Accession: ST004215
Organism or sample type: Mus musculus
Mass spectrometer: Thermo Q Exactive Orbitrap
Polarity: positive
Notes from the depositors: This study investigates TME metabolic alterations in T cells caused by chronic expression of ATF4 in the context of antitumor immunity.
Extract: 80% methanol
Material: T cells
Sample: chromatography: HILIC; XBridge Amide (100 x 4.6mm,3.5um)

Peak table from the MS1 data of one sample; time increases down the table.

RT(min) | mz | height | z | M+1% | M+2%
15.62 | 134.1085 | 1.3e5 | - | - | -
15.62 | 166.0933 | 4.0e4 | - | - | -
15.62 | 230.1578 | 3.5e4 | - | - | -
15.62 | 218.8596 | 3.1e4 | - | - | -
15.65 | 199.1076 | 1.5e5 | - | - | -
15.65 | 96.9218 | 7.7e4 | - | - | -
15.65 | 278.8805 | 5.0e4 | - | - | -
15.65 | 229.1002 | 3.3e4 | - | - | -
15.65 | 98.9188 | 2.8e4 | - | - | -
15.68 | 133.0991 | 2.4e5 | - | - | -
15.68 | 140.1432 | 2.2e5 | - | - | -
15.68 | 132.1193 | 1.3e5 | - | - | -
15.68 | 151.0617 | 1.2e5 | - | - | -
15.68 | 203.1499 | 7.6e4 | - | - | -
15.68 | 166.0789 | 5.0e4 | - | - | -
15.71 | 157.1631 | 3.1e5 | - | - | -
15.71 | 157.1642 | 2.4e5 | - | - | -
15.71 | 157.1917 | 5.2e4 | - | - | -
15.71 | 164.0820 | 3.2e4 | - | - | -
15.71 | 216.8803 | 2.8e4 | - | - | -
15.73 | 158.0922 | 4.1e4 | - | - | -
15.76 | 60.0446 | 6.9e5 | - | - | -
15.76 | 349.3086 | 2.3e5 | 1 | 19 | -
15.76 | 70.0652 | 1.8e5 | - | - | -
15.76 | 159.1764 | 1.5e5 | - | - | -
15.76 | 207.1125 | 7.0e4 | - | - | -
15.76 | 181.1081 | 5.1e4 | - | - | -
15.76 | 114.0549 | 3.6e4 | - | - | -
15.76 | 214.1337 | 3.1e4 | - | - | -
15.76 | 152.8884 | 2.9e4 | - | - | -
15.79 | 129.1023 | 8.4e5 | - | - | -
15.79 | 200.1391 | 3.5e4 | - | - | -
15.82 | 146.1288 | 4.5e4 | - | - | -
15.82 | 157.1569 | 4.4e4 | - | - | -
15.82 | 133.0783 | 4.3e4 | - | - | -
15.82 | 176.1182 | 3.4e4 | - | - | -
15.85 | 74.0964 | 7.1e5 | - | - | -
15.85 | 132.0968 | 6.2e5 | - | - | -
15.85 | 120.0807 | 6.0e5 | - | - | -
15.85 | 136.0616 | 5.8e5 | - | - | -
15.85 | 198.2089 | 5.6e5 | - | - | -
15.85 | 128.0707 | 5.6e5 | - | - | -
15.85 | 200.1643 | 3.2e5 | - | - | -
15.85 | 132.0660 | 2.1e5 | - | - | -
15.85 | 226.1547 | 1.9e5 | - | - | -
15.85 | 189.1232 | 1.8e5 | - | - | -
15.85 | 158.9219 | 1.7e5 | - | - | -
15.85 | 186.1486 | 1.7e5 | 1 | 14 | -
15.85 | 174.1276 | 1.7e5 | - | - | -
15.85 | 118.0822 | 1.4e5 | - | - | -
15.85 | 203.1388 | 1.4e5 | - | - | -
15.85 | 213.1231 | 1.3e5 | - | - | -
15.85 | 132.0846 | 1.3e5 | - | - | -
15.85 | 259.1761 | 1.2e5 | - | - | -
15.85 | 163.1327 | 1.2e5 | - | - | -
15.85 | 152.0539 | 1.1e5 | - | - | -
15.85 | 179.0635 | 1.0e5 | - | - | -
15.85 | 175.1077 | 8.8e4 | - | - | -
15.85 | 234.1485 | 8.6e4 | - | - | -
15.85 | 209.0919 | 8.5e4 | - | - | -
15.85 | 242.1495 | 8.0e4 | - | - | -
15.85 | 351.3057 | 7.3e4 | - | - | -
15.85 | 146.0601 | 7.0e4 | - | - | -
15.85 | 252.1087 | 5.0e4 | - | - | -
15.85 | 274.2486 | 4.2e4 | - | - | -
15.85 | 216.1223 | 3.5e4 | - | - | -
15.85 | 180.0766 | 3.2e4 | - | - | -
15.85 | 135.0802 | 2.8e4 | - | - | -
15.87 | 157.1805 | 6.4e4 | - | - | -
15.87 | 207.0874 | 4.2e4 | - | - | -
15.87 | 155.1543 | 3.7e4 | - | - | -
15.87 | 118.0936 | 3.4e4 | - | - | -
15.87 | 191.1178 | 3.3e4 | - | - | -
15.87 | 184.1332 | 3.0e4 | - | - | -
15.90 | 114.1277 | 3.1e4 | - | - | -
15.93 | 157.1785 | 1.1e5 | - | - | -
15.93 | 157.1597 | 6.6e4 | - | - | -
15.93 | 228.1704 | 3.7e4 | - | - | -
15.96 | 281.2332 | 5.1e4 | - | - | -
15.96 | 95.0239 | 3.6e4 | - | - | -
15.96 | 165.1384 | 3.0e4 | - | - | -
15.99 | 132.0851 | 1.5e5 | - | - | -
15.99 | 157.1475 | 6.7e4 | - | - | -
15.99 | 201.1232 | 4.3e4 | - | - | -
15.99 | 166.0934 | 4.3e4 | - | - | -
15.99 | 197.0920 | 3.0e4 | - | - | -
15.99 | 154.0609 | 3.0e4 | - | - | -
15.99 | 83.0629 | 2.8e4 | - | - | -
16.01 | 182.0921 | 7.2e4 | - | - | -
16.01 | 133.1100 | 2.8e4 | - | - | -
16.04 | 251.1995 | 5.7e4 | - | - | -
16.04 | 195.0762 | 4.2e4 | - | - | -
16.04 | 434.3115 | 2.9e4 | - | - | -
16.07 | 157.1752 | 2.7e5 | - | - | -
16.07 | 140.1433 | 2.3e5 | 1 | 13 | -
16.07 | 118.0917 | 1.2e5 | - | - | -
16.07 | 157.1820 | 5.0e4 | - | - | -
16.07 | 259.2489 | 4.0e4 | - | - | -
16.07 | 157.1983 | 3.5e4 | - | - | -
16.10 | 176.0917 | 7.8e4 | - | - | -
16.10 | 177.1021 | 3.1e4 | - | - | -
16.10 | 89.0790 | 2.8e4 | - | - | -
16.13 | 132.1133 | 8.4e4 | - | - | -
16.15 | 102.0662 | 3.8e4 | - | - | -
16.15 | 252.9717 | 2.8e4 | - | - | -
16.18 | 121.0839 | 6.6e4 | - | - | -
16.18 | 160.1161 | 3.1e4 | - | - | -
16.21 | 74.0964 | 7.2e5 | - | - | -
16.21 | 132.0968 | 5.6e5 | - | - | -
16.21 | 255.2428 | 1.3e5 | - | - | -
16.21 | 118.0821 | 1.3e5 | - | - | -
16.21 | 159.0764 | 3.4e4 | - | - | -
16.24 | 120.0904 | 1.1e5 | - | - | -
16.24 | 192.1017 | 3.0e4 | - | - | -
16.27 | 129.0741 | 4.3e4 | - | - | -
16.27 | 104.0529 | 2.9e4 | - | - | -
16.29 | 173.0921 | 5.3e4 | - | - | -
16.29 | 151.6253 | 3.3e4 | - | - | -
16.29 | 216.8803 | 3.0e4 | - | - | -
16.29 | 198.1487 | 2.9e4 | - | - | -
16.32 | 133.0314 | 1.2e5 | - | - | -
16.32 | 157.1532 | 5.5e4 | - | - | -
16.32 | 132.0610 | 5.1e4 | - | - | -
16.32 | 231.1124 | 4.1e4 | - | - | -
16.32 | 186.1276 | 3.9e4 | - | - | -
16.32 | 118.1005 | 2.9e4 | - | - | -
16.35 | 88.0757 | 5.3e5 | - | - | -
16.35 | 132.0840 | 1.5e5 | - | - | -
16.35 | 132.0936 | 1.3e5 | - | - | -
16.35 | 132.1426 | 5.2e4 | - | - | -
16.38 | 61.0399 | 1.3e5 | - | - | -
16.38 | 215.1388 | 9.6e4 | - | - | -
16.41 | 144.9819 | 2.9e4 | - | - | -
16.43 | 268.1037 | 1.6e5 | 1 | 17 | -
16.43 | 823.5932 | 6.3e4 | - | - | -
16.43 | 407.9845 | 4.8e4 | - | - | -
16.43 | 200.8937 | 3.5e4 | - | - | -
16.46 | 227.1387 | 1.2e5 | - | - | -
16.46 | 169.0970 | 1.1e5 | - | - | -
16.46 | 133.0792 | 5.1e4 | - | - | -
16.46 | 390.9581 | 4.5e4 | - | - | -
16.49 | 823.7581 | 7.1e4 | - | - | -
16.49 | 288.1952 | 3.7e4 | - | - | -
16.49 | 183.0764 | 3.6e4 | - | - | -
16.49 | 706.3655 | 3.2e4 | - | - | -
16.52 | 132.1193 | 1.3e5 | - | - | -
16.52 | 706.0786 | 6.0e4 | - | - | -
16.52 | 200.1836 | 5.1e4 | - | - | -
16.52 | 823.9250 | 4.7e4 | - | - | -
16.55 | 157.1638 | 1.3e5 | - | - | -
16.55 | 196.8778 | 9.3e4 | - | - | -
16.55 | 160.1160 | 2.9e4 | - | - | -
16.60 | 198.2088 | 5.1e5 | 2 | 24 | -
16.60 | 132.0849 | 9.5e4 | - | - | -
16.60 | 260.1964 | 8.0e4 | - | - | -
16.60 | 132.0789 | 6.4e4 | - | - | -
16.60 | 151.6254 | 5.8e4 | - | - | -
16.60 | 132.1428 | 4.0e4 | - | - | -
16.60 | 170.0923 | 3.8e4 | - | - | -
16.60 | 168.0655 | 3.1e4 | - | - | -
16.60 | 223.0450 | 2.9e4 | - | - | -
16.63 | 709.6456 | 6.5e4 | - | - | -
16.63 | 621.3160 | 5.5e4 | - | - | -
16.63 | 212.8514 | 2.8e4 | - | - | -
16.66 | 132.1070 | 6.6e5 | - | - | -
16.66 | 118.0906 | 1.6e5 | - | - | -
16.66 | 166.0928 | 5.1e4 | - | - | -
16.66 | 251.1499 | 4.0e4 | - | - | -
16.66 | 66.0339 | 2.9e4 | - | - | -
16.66 | 212.1642 | 2.8e4 | - | - | -
16.69 | 709.9319 | 1.5e5 | - | - | -
16.69 | 132.1183 | 1.4e5 | - | - | -
16.69 | 132.0832 | 1.2e5 | - | - | -
16.69 | 710.3632 | 8.1e4 | - | - | -
16.69 | 709.7888 | 6.8e4 | - | - | -
16.69 | 118.1010 | 3.4e4 | - | - | -
16.69 | 193.0970 | 2.9e4 | - | - | -
16.71 | 132.0969 | 5.7e5 | - | - | -
16.71 | 828.0866 | 3.4e5 | 3 | 76 | -
16.71 | 827.9192 | 2.0e5 | 3 | 125 | -
16.71 | 710.0750 | 1.7e5 | - | - | -
16.71 | 118.0820 | 1.3e5 | - | - | -
16.71 | 710.2186 | 1.3e5 | - | - | -
16.71 | 132.1112 | 1.3e5 | - | - | -
16.71 | 228.1955 | 9.4e4 | - | - | -
16.71 | 157.0971 | 8.6e4 | - | - | -
16.71 | 827.7520 | 7.6e4 | - | - | -
16.71 | 337.1711 | 5.4e4 | - | - | -
16.71 | 118.0934 | 3.9e4 | - | - | -
16.71 | 231.1335 | 3.3e4 | - | - | -
16.71 | 118.0945 | 3.3e4 | - | - | -
16.77 | 80.0495 | 1.8e5 | - | - | -
16.77 | 144.0654 | 1.3e5 | - | - | -
16.77 | 246.1808 | 7.3e4 | - | - | -
16.77 | 127.0502 | 4.9e4 | - | - | -
16.77 | 94.0651 | 4.6e4 | - | - | -
16.77 | 159.0916 | 2.9e4 | - | - | -
16.77 | 191.1177 | 2.8e4 | - | - | -
16.77 | 141.1387 | 2.8e4 | - | - | -
16.80 | 148.0870 | 3.4e4 | - | - | -
